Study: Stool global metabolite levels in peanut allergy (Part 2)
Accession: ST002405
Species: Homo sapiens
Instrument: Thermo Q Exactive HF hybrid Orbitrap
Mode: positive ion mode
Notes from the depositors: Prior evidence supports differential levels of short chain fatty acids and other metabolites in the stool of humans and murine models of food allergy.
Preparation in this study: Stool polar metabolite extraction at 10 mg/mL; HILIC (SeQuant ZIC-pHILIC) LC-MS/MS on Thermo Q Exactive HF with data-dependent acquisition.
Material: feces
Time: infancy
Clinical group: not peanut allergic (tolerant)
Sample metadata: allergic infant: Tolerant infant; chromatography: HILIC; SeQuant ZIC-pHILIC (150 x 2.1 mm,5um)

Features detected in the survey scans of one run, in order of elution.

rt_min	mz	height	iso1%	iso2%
11.29	347.2054	1.3e5	-	-
11.32	259.1389	5.6e5	12	15
11.32	190.1077	1.0e5	-	-
11.32	127.1235	1.0e5	-	-
11.34	146.1177	4.4e5	-	-
11.34	235.0801	2.4e5	-	-
11.34	244.2030	2.4e5	10	-
11.34	239.1399	2.1e5	-	-
11.34	279.1170	1.8e5	-	-
11.34	152.1287	1.7e5	-	-
11.34	345.2116	1.5e5	-	-
11.34	227.1037	1.1e5	-	-
11.34	246.0983	1.0e5	-	-
11.34	145.0501	1.0e5	-	-
11.34	224.0562	9.9e4	-	-
11.36	131.0820	3.0e5	-	-
11.36	171.1131	2.5e5	-	-
11.36	244.2007	2.4e5	-	-
11.36	263.0721	1.6e5	-	-
11.36	241.0805	1.1e5	-	-
11.36	123.0404	1.1e5	-	-
11.36	127.0216	9.8e4	-	-
11.38	269.1117	3.6e5	-	-
11.38	291.1536	2.2e5	-	-
11.38	125.9972	1.6e5	-	-
11.38	279.1197	1.5e5	-	-
11.38	130.0866	1.5e5	-	-
11.38	384.1480	1.4e5	-	-
11.38	358.1357	1.4e5	-	-
11.38	85.0292	1.3e5	-	-
11.38	192.0863	1.2e5	-	-
11.38	157.0743	1.1e5	-	-
11.38	345.2148	1.1e5	-	-
11.38	132.0382	1.0e5	-	-
11.38	354.2847	9.6e4	-	-
11.41	302.1358	5.2e5	21	-
11.41	302.1331	5.1e5	22	-
11.41	269.1141	3.7e5	-	-
11.41	251.0353	3.7e5	-	-
11.41	290.1358	2.4e5	-	-
11.41	121.0693	2.1e5	-	-
11.41	291.1562	2.1e5	-	-
11.41	169.0976	1.9e5	-	-
11.41	154.0479	1.6e5	-	-
11.41	171.1493	1.6e5	-	-
11.41	222.0981	1.0e5	-	-
11.41	363.0873	9.6e4	-	-
11.43	167.0488	5.3e5	-	-
11.43	251.0375	4.0e5	-	-
11.43	133.0691	4.0e5	15	-
11.43	172.0608	3.0e5	7	-
11.43	358.1323	1.6e5	-	-
11.43	146.9807	1.4e5	-	-
11.43	105.0430	1.3e5	-	-
11.46	220.0808	3.2e5	14	-
11.46	102.0556	2.6e5	-	-
11.46	125.9965	2.1e5	-	-
11.46	233.1120	1.8e5	-	-
11.49	256.0912	1.9e5	-	-
11.49	189.1697	1.9e5	-	-
11.49	129.1026	1.4e5	-	-
11.49	147.0959	1.1e5	-	-
11.51	130.0867	2.8e5	-	-
11.51	139.0182	2.5e5	-	-
11.51	108.0561	1.6e5	-	-
11.51	256.0939	1.6e5	-	-
11.51	86.0971	1.2e5	-	-
11.51	160.1085	1.1e5	-	-
11.52	196.0820	3.3e5	-	-
11.52	84.0814	3.1e5	-	-
11.52	233.1142	2.1e5	-	-
11.52	131.0822	1.1e5	-	-
11.52	267.0990	1.1e5	-	-
11.55	135.1020	6.3e5	-	-
11.55	220.0822	3.5e5	-	-
11.55	171.1132	3.1e5	-	-
11.55	330.1376	1.9e5	-	-
11.55	129.1028	1.5e5	-	-
11.55	306.1164	1.2e5	-	-
11.58	144.9826	4.6e5	-	-
11.58	213.0991	2.9e5	-	-
11.58	306.1198	1.1e5	-	-
11.58	270.1016	9.8e4	-	-
11.60	342.1377	5.6e5	-	-
11.60	116.0710	5.0e5	-	-
11.60	319.1958	2.6e5	16	-
11.60	190.1194	2.2e5	-	-
11.60	133.0611	2.2e5	-	-
11.60	290.1329	2.0e5	20	-
11.60	330.1407	1.9e5	-	-
11.60	152.1285	1.7e5	-	-
11.60	189.1717	1.6e5	-	-
11.60	166.0868	1.5e5	-	-
11.60	192.0872	1.0e5	-	-
11.63	175.0719	5.9e5	-	-
11.63	289.1879	4.1e5	20	-
11.63	139.0182	3.6e5	-	-
11.63	146.1180	1.7e5	-	-
11.63	162.0767	1.7e5	-	-
11.63	171.1496	1.7e5	-	-
11.65	342.1408	4.2e5	12	-
11.65	161.0924	4.1e5	-	-
11.65	169.1339	2.7e5	-	-
11.65	202.0713	2.3e5	-	-
11.65	148.0916	1.8e5	-	-
11.65	171.0767	1.6e5	-	-
11.65	146.9808	1.4e5	-	-
11.65	331.1228	1.3e5	-	-
11.65	160.1335	1.1e5	-	-
11.65	354.2864	1.0e5	-	-
11.65	351.1779	1.0e5	-	-
11.65	310.1112	9.9e4	-	-
11.65	303.1759	9.8e4	-	-
11.68	358.1588	6.3e5	16	-
11.68	132.0771	4.0e5	-	-
11.68	289.1853	3.7e5	22	-
11.68	296.1322	2.9e5	-	-
11.68	276.1176	2.8e5	-	-
11.68	157.0973	2.7e5	-	-
11.68	72.0451	2.7e5	-	-
11.68	90.0710	2.6e5	-	-
11.68	319.1990	2.3e5	-	-
11.68	86.0971	1.5e5	-	-
11.68	291.1198	1.5e5	-	-
11.68	351.1740	1.4e5	-	-
11.68	227.1015	1.2e5	-	-
11.68	337.1586	1.1e5	-	-
11.70	358.1619	5.6e5	18	-
11.70	176.1031	5.4e5	-	-
11.70	104.0901	5.1e5	-	-
11.70	113.0002	4.4e5	-	-
11.70	104.0513	3.6e5	-	-
11.70	245.1119	3.5e5	-	-
11.70	296.1353	3.0e5	-	-
11.70	164.0673	2.9e5	-	-
11.70	276.1200	2.5e5	-	-
11.70	349.1304	2.2e5	-	-
11.70	158.0816	2.2e5	-	-
11.70	115.0872	2.2e5	-	-
11.70	133.0614	2.1e5	-	-
11.70	280.1039	1.9e5	-	-
11.70	170.0427	1.8e5	-	-
11.70	163.1333	1.7e5	-	-
11.70	149.0579	1.6e5	-	-
11.70	147.6329	1.4e5	-	-
11.70	88.0762	1.4e5	-	-
11.70	160.0974	1.2e5	-	-
11.70	300.3381	1.0e5	-	-
11.72	148.0274	6.3e5	-	-
11.72	264.1200	2.8e5	-	-
11.72	280.1010	2.0e5	-	-
11.72	291.1168	1.7e5	-	-
11.72	175.0656	1.1e5	-	-
11.72	147.9954	9.6e4	-	-
11.75	148.0280	6.3e5	-	-
11.75	118.1093	6.1e5	-	-
11.75	176.0552	4.3e5	-	-
11.75	90.0400	2.7e5	-	-
11.75	165.0886	2.6e5	-	-
11.75	112.0874	9.6e4	-	-
11.77	264.1175	4.1e5	-	-
11.77	104.0851	2.7e5	-	-
11.77	203.1129	1.4e5	-	-
11.77	134.0450	1.1e5	-	-
11.77	211.1428	1.0e5	-	-
11.80	154.0747	5.9e5	-	-
11.80	87.0590	3.5e5	-	-
11.80	338.1458	2.0e5	-	-
11.80	315.1597	2.0e5	-	-
11.80	146.1178	1.6e5	-	-
11.80	188.0549	1.3e5	-	-
11.82	315.1561	2.7e5	-	-
11.82	334.1584	2.3e5	-	-
11.82	338.1422	1.8e5	-	-
11.85	68.0502	5.9e5	-	-
11.85	103.8200	3.0e5	-	-
11.85	104.3231	2.9e5	-	-
11.85	434.1864	2.8e5	-	-
11.85	301.1380	2.1e5	-	-
11.85	118.0692	2.1e5	-	-
11.85	338.1804	2.0e5	-	-
11.85	77.9374	1.2e5	-	-
11.85	86.3564	9.6e4	-	-
11.88	82.0657	4.0e5	-	-
11.88	135.1019	3.9e5	-	-
11.88	117.8058	2.9e5	-	-
11.88	103.8388	2.7e5	-	-
11.88	329.1752	2.5e5	-	-
11.88	104.3041	2.2e5	-	-
11.88	204.1432	2.0e5	-	-
11.88	207.1334	1.9e5	-	-
11.88	334.1625	1.9e5	-	-
11.90	104.1094	5.4e5	-	-
11.90	87.0298	4.0e5	-	-
11.90	101.0417	3.7e5	-	-
11.90	123.0404	3.3e5	-	-
11.90	86.0461	3.3e5	-	-
11.90	100.0580	2.7e5	-	-
11.90	118.3683	2.5e5	-	-
11.90	354.2822	2.1e5	-	-
11.90	203.1145	2.0e5	-	-
11.90	77.9359	9.6e4	-	-
11.93	117.7819	6.2e5	16	-
11.93	104.0601	5.5e5	-	-
11.93	103.8190	4.5e5	-	-
11.93	104.3240	4.0e5	-	-
11.93	212.1765	2.9e5	-	-
11.93	142.0864	2.4e5	-	-
11.93	221.1484	2.2e5	-	-
11.93	188.0561	1.1e5	-	-
11.95	104.0818	5.5e5	-	-
11.95	118.3924	4.9e5	-	-
11.95	96.0813	2.2e5	-	-
11.95	284.0957	2.2e5	-	-
11.98	117.7831	4.1e5	25	-
11.98	104.0331	3.8e5	-	-
11.98	139.0554	3.3e5	-	-
11.98	460.2002	3.2e5	-	-
11.98	119.1133	2.5e5	-	-
11.98	212.1742	1.8e5	-	-
11.98	86.3590	1.1e5	-	-
12.00	219.0963	6.3e5	-	-
12.00	105.0681	5.9e5	-	-
12.00	118.1334	4.6e5	-	-
12.00	329.1724	4.1e5	-	-
12.00	118.3912	3.7e5	-	-
12.00	434.1913	2.6e5	-	-
12.00	271.1272	2.4e5	-	-
12.00	100.0941	2.2e5	-	-
12.00	96.2166	1.9e5	-	-
12.00	221.1503	1.7e5	-	-
12.02	83.0497	4.0e5	-	-
12.02	118.1014	2.8e5	-	-
12.02	118.1027	2.2e5	-	-
12.02	104.0604	2.1e5	-	-
12.02	107.8737	1.3e5	-	-
12.02	121.7788	1.2e5	-	-
12.05	248.1137	3.4e5	-	-
12.05	329.1757	3.4e5	-	-
12.05	284.0981	2.4e5	-	-
12.05	166.0706	2.1e5	-	-
12.05	148.0971	2.0e5	-	-
12.05	90.0920	2.0e5	-	-
12.05	142.0868	1.8e5	-	-
12.07	166.0717	2.4e5	-	-
12.07	446.1848	1.8e5	-	-
12.07	432.1696	1.5e5	-	-
12.07	164.0917	1.4e5	-	-
12.07	100.0585	1.3e5	-	-
12.07	170.1649	1.2e5	-	-
12.07	330.1409	1.2e5	-	-
12.07	96.2189	1.0e5	-	-
12.10	139.0183	3.4e5	-	-
12.10	248.1117	2.3e5	-	-
12.10	333.1862	2.2e5	-	-
12.10	101.0422	2.0e5	-	-
12.10	325.1114	1.5e5	-	-
12.10	189.1240	1.5e5	-	-
12.10	97.9919	1.4e5	-	-
12.10	166.0867	1.1e5	-	-
12.10	220.0805	1.1e5	-	-
12.12	123.0409	3.5e5	-	-
12.12	144.9825	2.8e5	-	-
12.12	346.2067	1.7e5	-	-
12.12	88.0399	1.5e5	-	-
12.12	256.1356	1.5e5	-	-
12.12	139.0557	1.5e5	-	-
12.12	79.0438	1.4e5	-	-
12.12	178.0711	1.2e5	-	-
12.12	238.0439	1.2e5	-	-
12.12	150.0765	1.1e5	-	-
12.12	84.0451	9.7e4	-	-
12.14	281.1411	5.2e5	20	-
12.14	336.1782	1.5e5	-	-
12.14	104.0331	1.1e5	-	-
12.14	238.0462	1.0e5	-	-
12.17	252.1063	2.3e5	-	-
12.17	146.0817	1.9e5	-	-
12.17	262.1297	1.9e5	-	-
12.17	323.1433	1.2e5	-	-
12.17	330.1376	1.2e5	-	-
12.17	335.0934	1.1e5	-	-
12.17	241.0807	1.1e5	-	-
12.17	238.0934	1.1e5	-	-
12.17	100.1126	9.9e4	-	-
12.20	418.1534	1.7e5	-	-
12.20	163.1333	1.2e5	-	-
12.20	285.1181	1.0e5	-	-
12.22	252.1088	2.7e5	-	-
12.22	497.1455	1.7e5	-	-
12.22	262.1272	1.5e5	-	-
12.22	277.1688	1.3e5	-	-
12.22	86.0970	1.3e5	-	-
12.22	323.1461	1.1e5	-	-
12.22	214.0916	9.8e4	-	-
12.24	164.0923	2.8e5	-	-
12.24	336.1744	1.9e5	-	-
12.24	178.0713	1.8e5	-	-
12.24	275.1699	1.4e5	-	-
12.24	220.0999	1.2e5	-	-
12.24	165.0886	1.0e5	-	-
12.24	203.2239	9.9e4	-	-
12.27	118.0641	3.9e5	-	-
12.27	212.1747	1.7e5	-	-
12.27	176.0609	1.3e5	-	-
12.27	275.1726	1.2e5	-	-
12.27	177.1003	1.2e5	-	-
12.27	325.1145	1.2e5	-	-
12.27	273.1759	1.0e5	-	-
12.27	146.9808	1.0e5	-	-
12.29	236.1829	6.3e5	-	-
12.29	113.0715	2.2e5	-	-
12.34	102.1283	3.2e5	-	-
12.34	177.1007	1.3e5	-	-
12.34	176.1443	1.0e5	-	-
12.36	101.0240	2.2e5	-	-
12.36	223.0573	1.7e5	-	-
12.36	400.1452	1.1e5	-	-
12.38	162.9981	3.8e5	-	-
12.38	249.1088	3.3e5	-	-
12.38	105.0428	1.6e5	-	-
12.40	275.1338	1.3e5	-	-
12.40	305.1833	1.2e5	-	-
12.42	223.0554	1.6e5	-	-
12.42	275.1360	1.4e5	-	-
12.45	173.1652	6.5e5	7	-
12.45	305.1803	1.6e5	-	-
12.45	255.1199	1.4e5	25	-
12.47	247.1280	4.7e5	12	-
12.47	160.0973	4.2e5	-	-
12.47	234.0762	2.9e5	12	-
12.47	205.0818	1.4e5	-	-
12.47	166.0867	1.2e5	-	-
12.49	247.1296	4.3e5	13	-
12.49	247.1586	4.0e5	-	-
12.49	361.1549	3.8e5	-	-
12.49	232.1665	2.3e5	-	-
12.49	284.1702	1.8e5	-	-
12.49	146.0816	1.8e5	-	-
12.49	707.2254	1.6e5	-	-
12.49	239.0328	1.2e5	-	-
12.49	239.0349	1.1e5	-	-
12.49	249.1626	1.1e5	-	-
12.49	156.5929	1.0e5	-	-
12.51	176.0671	2.7e5	-	-
12.51	707.2205	1.2e5	-	-
12.56	276.1178	3.2e5	15	-
12.56	213.0987	3.1e5	-	-
12.56	284.1729	1.8e5	-	-
12.56	332.1932	1.4e5	-	-
12.56	84.0813	1.0e5	-	-
12.58	236.1844	5.4e5	-	-
12.58	168.0690	5.1e5	9	-
12.58	266.1243	4.7e5	-	-
12.58	276.1200	4.3e5	11	-
12.58	167.9909	3.8e5	11	-
12.58	288.0303	2.7e5	-	-
12.58	366.1070	2.6e5	-	-
12.58	267.1715	1.6e5	-	-
12.58	130.0868	1.3e5	-	-
12.58	187.1438	1.2e5	-	-
12.58	280.1040	1.1e5	-	-
12.58	107.0609	1.1e5	-	-
12.58	147.1132	1.0e5	-	-
12.61	94.0294	4.7e5	-	-
12.61	140.0346	4.4e5	-	-
12.61	219.1528	4.2e5	-	-
12.61	123.0407	3.1e5	16	-
12.61	171.1493	2.5e5	-	-
12.61	169.0269	2.3e5	-	-
12.61	401.0632	1.5e5	-	-
12.61	135.0556	1.4e5	-	-
12.61	187.1448	1.4e5	-	-
12.61	161.0925	1.3e5	-	-
12.61	187.0711	1.0e5	-	-
12.61	280.1015	1.0e5	-	-
12.61	224.1118	1.0e5	-	-
12.63	232.1646	2.7e5	-	-
12.63	112.0398	1.6e5	-	-
12.63	86.0970	1.1e5	-	-
12.63	476.2004	1.0e5	-	-
12.65	168.0682	4.9e5	-	-
12.65	134.1090	4.8e5	4	-
12.65	146.9808	1.9e5	-	-
12.65	134.0655	9.8e4	-	-
12.67	167.9894	5.1e5	9	-
12.67	127.0687	4.8e5	-	-
12.67	262.1385	2.6e5	21	-
12.67	288.0276	2.4e5	-	-
12.67	231.0986	2.4e5	-	-
12.67	345.1669	2.3e5	9	-
12.67	245.1679	2.0e5	-	-
12.67	267.1689	1.7e5	-	-
12.67	186.0598	1.3e5	-	-
12.67	476.1955	1.3e5	-	-
12.67	132.0658	1.1e5	-	-
12.69	315.1559	6.5e5	16	-
12.69	315.1536	6.4e5	16	-
12.69	144.9825	4.8e5	-	-
12.69	205.0824	4.3e5	4	-
